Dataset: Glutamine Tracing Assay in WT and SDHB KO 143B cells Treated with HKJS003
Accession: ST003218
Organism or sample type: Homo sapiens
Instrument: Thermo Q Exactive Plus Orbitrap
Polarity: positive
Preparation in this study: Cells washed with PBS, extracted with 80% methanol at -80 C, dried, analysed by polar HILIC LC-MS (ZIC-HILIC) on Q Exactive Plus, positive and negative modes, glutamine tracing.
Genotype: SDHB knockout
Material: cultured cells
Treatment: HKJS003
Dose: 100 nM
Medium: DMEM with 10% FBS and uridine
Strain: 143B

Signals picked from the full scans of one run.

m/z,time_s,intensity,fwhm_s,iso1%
100.022,581,3.8e4,14,-
500.023,581,3.7e4,10,-
261.031,581,3.4e4,16,-
224.072,582,4.6e5,14,-
245.057,582,4.4e5,16,7
278.995,582,3.7e5,14,-
146.980,582,2.8e5,33,-
376.971,582,2.2e5,14,-
322.016,582,1.6e5,14,-
133.125,582,1.4e5,24,-
321.018,582,9.9e4,16,-
378.967,582,8.9e4,13,-
377.969,582,7.2e4,14,-
171.005,582,5.7e4,10,-
196.961,582,5.6e4,11,-
185.184,582,5.3e4,146,-
215.158,582,4.9e4,13,-
168.102,582,4.3e4,17,-
139.052,582,4.2e4,11,-
255.195,582,4.1e4,43,-
393.206,582,4.0e4,17,-
112.051,582,3.7e4,27,-
164.120,582,3.6e4,14,-
759.222,582,3.3e4,12,-
654.771,582,3.2e4,13,-
132.121,582,2.9e4,6,-
116.098,584,7.2e4,19,-
474.948,584,6.3e4,14,-
283.122,584,4.4e4,35,-
232.170,584,3.8e4,22,-
145.986,584,3.5e4,16,-
280.990,585,1.4e5,13,-
309.095,585,1.2e5,43,30
87.056,585,3.7e4,20,-
72.045,585,3.3e4,35,-
243.027,586,2.9e5,20,-
262.140,586,2.4e5,13,-
304.162,586,1.1e5,13,-
314.127,586,1.0e5,13,-
293.099,586,6.0e4,10,-
220.118,586,5.1e4,94,-
280.106,586,4.6e4,12,-
225.016,586,4.3e4,14,-
267.039,586,3.7e4,10,-
297.120,588,5.1e5,12,-
298.116,588,3.1e5,12,-
261.037,588,1.5e5,13,-
313.123,588,1.3e5,10,-
292.103,588,1.1e5,10,-
279.109,588,8.2e4,12,-
256.928,588,6.7e4,22,-
151.071,588,5.3e4,24,-
381.952,588,5.2e4,20,-
118.090,588,5.0e4,27,-
184.048,588,4.6e4,14,-
385.128,588,4.0e4,10,-
236.165,588,3.8e4,19,-
464.084,588,3.8e4,14,-
97.085,588,3.2e4,23,-
313.176,588,3.2e4,43,-
136.112,588,3.1e4,52,-
282.101,588,3.0e4,9,-
310.113,589,5.6e5,12,-
311.110,589,2.5e5,12,-
358.876,589,1.2e5,23,-
219.006,589,1.0e5,10,-
418.843,589,5.2e4,20,-
259.191,589,3.6e4,27,-
208.133,589,3.2e4,7,-
262.907,589,3.0e4,6,-
400.244,589,2.9e4,17,-
312.105,591,8.0e4,71,-
313.030,591,7.4e4,9,-
130.154,591,4.0e4,26,-
74.118,591,3.5e4,13,-
96.081,592,4.3e5,16,-
273.037,592,2.4e5,14,-
210.099,592,1.3e5,14,-
336.105,592,8.2e4,12,-
211.096,592,7.2e4,13,-
160.133,592,3.0e4,32,-
205.082,594,2.1e5,13,-
184.081,594,6.4e4,7,-
459.067,594,3.2e4,9,-
198.113,594,3.0e4,19,-
184.133,594,3.0e4,13,-
74.061,595,5.1e5,9,-
276.156,595,1.9e5,13,-
97.029,595,1.5e5,10,-
725.926,595,7.2e4,16,-
734.062,595,6.3e4,9,-
120.091,595,3.9e4,58,-
166.046,595,3.9e4,22,-
114.055,595,3.3e4,14,-
627.949,597,2.0e5,16,36
553.061,597,1.8e5,17,-
547.000,597,8.8e4,12,-
258.663,597,6.0e4,23,-
97.992,597,3.8e4,20,-
108.081,597,3.7e4,30,-
163.112,597,3.6e4,12,-
185.129,597,3.2e4,26,-
218.984,597,3.1e4,14,-
529.970,598,5.9e5,13,34
258.110,598,5.6e5,9,-
83.061,598,5.2e5,194,6
511.991,598,2.7e5,14,20
132.077,598,2.4e5,9,-
532.963,598,1.0e5,14,-
573.991,598,1.0e5,13,-
137.059,598,9.7e4,42,-
207.998,598,8.4e4,17,-
260.197,598,8.1e4,13,-
139.053,598,7.4e4,44,-
574.991,598,6.4e4,7,-
567.970,598,6.3e4,16,-
348.071,598,4.0e4,17,-
140.050,598,3.4e4,9,-
129.068,598,2.8e4,13,-
200.165,598,2.6e4,12,-
570.999,599,4.5e5,13,33
144.048,599,2.7e5,43,-
187.013,599,1.4e5,13,-
267.108,599,9.3e4,46,-
205.155,599,8.2e4,12,-
533.963,599,6.2e4,9,-
292.982,599,6.0e4,9,-
251.201,599,3.8e4,37,-
263.133,599,3.3e4,6,-
117.068,599,3.2e4,19,-
96.081,601,4.3e5,39,-
612.121,601,2.8e5,14,21
589.045,601,2.8e5,14,21
97.029,601,1.8e5,10,-
222.116,601,8.5e4,57,-
366.096,601,7.2e4,12,-
184.082,601,6.6e4,9,-
214.099,601,6.0e4,42,-
158.027,601,5.3e4,12,-
116.053,601,4.9e4,85,-
346.126,601,4.8e4,9,-
502.987,601,4.4e4,12,-
274.972,601,4.2e4,7,-
344.228,601,3.8e4,7,-
206.154,601,3.3e4,14,-
168.139,601,3.0e4,7,-
176.038,602,3.8e5,13,-
567.063,602,1.5e5,16,-
426.992,602,1.3e5,13,-
529.987,602,1.3e5,23,-
450.068,602,1.1e5,14,-
665.040,602,5.0e4,13,-
118.091,602,5.0e4,44,-
212.106,602,3.9e4,14,-
163.098,602,3.8e4,35,-
168.978,602,3.4e4,12,-
74.061,604,4.9e5,26,-
294.140,604,1.4e5,12,-
611.027,604,6.9e4,13,-
91.055,604,6.8e4,55,-
194.077,604,4.6e4,13,-
106.087,604,4.0e4,154,-
436.342,604,3.7e4,10,-
230.175,604,3.2e4,22,-
191.066,605,3.6e5,13,-
274.015,605,1.4e5,14,-
192.063,605,6.7e4,13,-
319.114,605,5.2e4,9,-
195.074,605,4.4e4,12,-
127.123,605,3.8e4,30,-
139.098,605,3.7e4,45,-
212.085,605,3.6e4,15,-
220.133,605,3.6e4,17,-
280.162,605,2.7e4,12,-
185.117,605,2.6e4,9,-
291.130,607,1.9e5,10,-
337.172,607,1.5e5,14,-
295.143,607,8.3e4,12,-
134.045,607,6.9e4,17,-
291.155,607,4.1e4,9,-
295.997,607,3.8e4,12,-
759.223,607,3.8e4,33,-
188.129,607,3.3e4,16,-
88.079,607,3.2e4,7,-
240.143,607,2.8e4,19,-
309.166,608,1.1e5,13,-
364.065,608,9.5e4,13,-
319.161,608,4.0e4,7,-
303.048,610,2.6e5,13,-
367.056,610,4.9e4,7,-
295.151,610,4.7e4,15,-
365.062,610,4.4e4,7,-
366.116,610,3.6e4,7,-
74.105,610,3.4e4,10,-
245.057,610,3.3e4,26,-
333.300,610,3.3e4,67,-
343.040,611,5.4e4,10,-
156.133,611,4.8e4,83,-
321.058,611,4.3e4,9,-
236.165,611,3.0e4,10,-
208.133,611,3.0e4,19,-
744.083,613,8.3e4,15,-
169.170,613,3.9e4,106,-
113.060,613,3.6e4,30,-
149.096,613,2.8e4,17,-
261.037,614,5.6e5,12,7
243.027,614,5.1e5,13,-
207.006,614,3.3e5,13,-
109.029,614,1.1e5,13,-
521.067,614,1.0e5,10,-
706.226,614,8.1e4,7,-
99.045,614,6.2e4,10,-
565.031,614,5.4e4,10,-
284.053,614,5.0e4,10,-
221.074,614,3.4e4,42,-
344.228,614,3.1e4,10,-
98.985,615,4.6e5,13,-
432.112,615,2.9e5,12,-
140.011,615,2.9e5,12,-
278.064,615,2.6e5,13,-
266.115,615,2.4e5,46,-
427.095,615,2.2e5,12,-
333.058,615,1.7e5,15,-
311.112,615,1.4e5,13,-
543.050,615,9.6e4,9,-
706.368,615,7.9e4,15,-
298.993,615,7.7e4,15,-
402.978,615,7.6e4,13,-
168.066,615,4.1e4,12,-
351.069,615,4.0e4,13,-
466.085,615,4.0e4,6,-
183.169,615,3.8e4,45,-
373.051,615,3.8e4,15,-
269.248,615,3.5e4,57,-
115.070,615,2.8e4,13,-
327.080,617,3.2e5,12,-
310.115,617,2.2e5,12,-
355.173,617,2.0e5,10,-
433.109,617,1.8e5,12,-
356.169,617,1.2e5,12,-
618.074,617,9.1e4,22,-
343.054,617,8.1e4,10,-
287.088,617,5.6e4,13,-
440.963,617,5.5e4,15,-
428.093,617,4.9e4,9,-
304.025,617,4.0e4,7,-
232.170,617,3.9e4,32,-
339.015,617,3.9e4,7,-
332.097,617,3.5e4,9,-
260.053,617,3.2e4,7,-
101.060,617,3.0e4,7,-
320.975,617,2.8e4,7,-
176.103,617,2.7e4,12,-
618.199,618,8.5e4,15,-
617.823,618,8.2e4,13,59
454.094,618,4.3e4,10,-
360.996,618,4.0e4,10,-
180.138,618,3.2e4,9,-
570.458,618,3.0e4,13,-
424.960,618,3.0e4,12,-
159.077,618,2.9e4,16,-
393.206,618,2.8e4,16,-
166.046,618,2.8e4,15,-
175.144,620,3.3e5,13,-
289.131,620,3.2e5,13,-
283.117,620,1.9e5,10,-
277.103,620,1.4e5,12,-
284.114,620,9.6e4,10,-
706.083,620,9.1e4,19,-
91.055,620,6.2e4,29,-
282.120,620,5.2e4,9,-
287.130,620,4.9e4,12,-
223.169,620,3.9e4,13,-
130.154,620,3.6e4,25,-
287.137,620,3.4e4,6,-
106.052,621,5.1e4,22,-
168.158,621,2.9e4,38,-
335.090,623,1.2e5,39,-
705.939,623,7.9e4,12,-
334.036,623,4.8e4,10,-
404.026,623,4.7e4,12,-
168.138,623,4.4e4,128,-
313.322,623,3.8e4,16,-
166.123,623,3.5e4,47,-
127.123,623,2.9e4,16,-
377.229,623,2.7e4,9,-
405.023,624,1.3e5,15,-
398.169,624,1.3e5,22,35
442.147,624,6.0e4,10,-
236.957,624,3.6e4,20,-
399.161,624,3.1e4,9,-
72.045,624,3.1e4,45,-
536.374,624,3.0e4,28,-
143.118,624,2.9e4,7,-
336.140,626,1.4e5,12,34
291.082,626,9.0e4,12,-
336.087,626,8.6e4,35,-
298.097,626,7.6e4,31,-
290.146,626,7.3e4,15,-
134.045,626,6.6e4,10,-
617.949,626,6.3e4,22,-
313.065,626,4.7e4,9,-
128.082,626,2.8e4,15,-
165.102,626,2.6e4,13,-
142.948,627,4.2e5,28,-
380.858,627,8.4e4,23,-
300.984,627,8.3e4,44,-
278.910,627,8.2e4,22,-
746.099,627,8.1e4,13,-
322.874,627,4.5e4,15,-
145.097,627,3.6e4,45,-
382.866,627,3.5e4,16,-
74.118,627,3.4e4,74,-
278.881,627,3.3e4,15,-
201.973,629,5.2e4,29,-
205.004,629,3.5e4,7,-
708.511,629,2.8e4,9,-
220.926,630,9.7e4,25,-
379.916,630,5.8e4,20,-
240.925,630,5.2e4,23,-
358.876,630,5.2e4,36,-
200.165,630,3.3e4,17,-
259.190,630,3.0e4,19,-
160.133,630,2.9e4,10,-
119.090,631,4.4e5,137,-
243.074,631,6.4e4,22,-
655.164,631,4.0e4,15,-
345.098,631,3.3e4,9,-
114.055,631,3.2e4,17,-
175.090,631,2.7e4,13,-
183.975,633,1.1e5,29,-
300.892,633,9.6e4,23,-
340.081,633,7.5e4,12,-
651.146,633,6.1e4,19,-
128.954,633,5.1e4,31,-
259.957,633,3.9e4,20,-
198.944,633,3.3e4,13,-
210.113,633,3.0e4,26,-
645.132,633,3.0e4,10,-
120.966,633,2.9e4,10,-
131.165,633,2.6e4,15,-
114.092,634,5.9e5,10,-
262.907,634,1.5e5,23,-
484.277,634,1.5e5,15,26
164.930,634,1.2e5,22,-
650.149,634,6.8e4,17,-
106.053,634,5.3e4,41,-
237.955,634,5.2e4,44,-
158.922,634,4.1e4,23,-
313.176,634,3.5e4,17,-
190.183,634,3.5e4,38,-
107.071,634,3.0e4,63,-
156.991,636,1.6e5,42,-
234.077,636,1.4e5,33,-
330.073,636,1.1e5,29,-
656.162,636,4.4e4,19,-
393.206,636,3.8e4,25,-
188.129,636,3.4e4,52,-
281.939,636,3.3e4,19,-
165.071,636,3.0e4,7,-
182.118,636,2.9e4,13,-
174.113,636,2.8e4,16,-
222.112,637,4.9e4,13,-
399.034,637,3.2e4,20,-
112.051,637,2.9e4,39,-
160.153,637,2.8e4,17,-
117.111,637,2.7e4,9,-
155.129,639,4.8e5,123,-
238.038,639,1.2e5,12,-
117.139,639,3.9e4,49,-
230.175,639,2.7e4,10,-
192.102,639,2.6e4,17,-
86.097,640,5.0e5,31,-
96.081,640,4.4e5,10,-
147.078,640,3.8e4,36,-
250.051,640,3.1e4,9,-
97.040,640,3.0e4,38,-
280.163,642,4.2e4,13,-
143.118,642,3.3e4,12,-
394.018,642,3.0e4,17,-
160.133,642,2.6e4,10,-
248.077,643,7.2e4,12,-
257.107,643,6.0e4,9,-
444.032,643,5.0e4,39,-
140.986,643,3.9e4,20,-
399.145,643,3.8e4,29,-
185.117,643,3.3e4,28,-
146.165,645,2.3e5,29,-
645.175,645,1.2e5,13,-
188.176,645,7.0e4,45,-
270.123,645,3.7e4,9,-
685.204,645,3.5e4,20,-
87.056,645,3.4e4,38,-
205.155,646,2.0e5,10,-
277.103,646,2.0e5,12,-
646.173,646,1.5e5,12,55
635.142,646,6.8e4,10,55
287.137,646,6.7e4,12,-
259.093,646,6.7e4,13,-
669.079,646,5.4e4,13,-
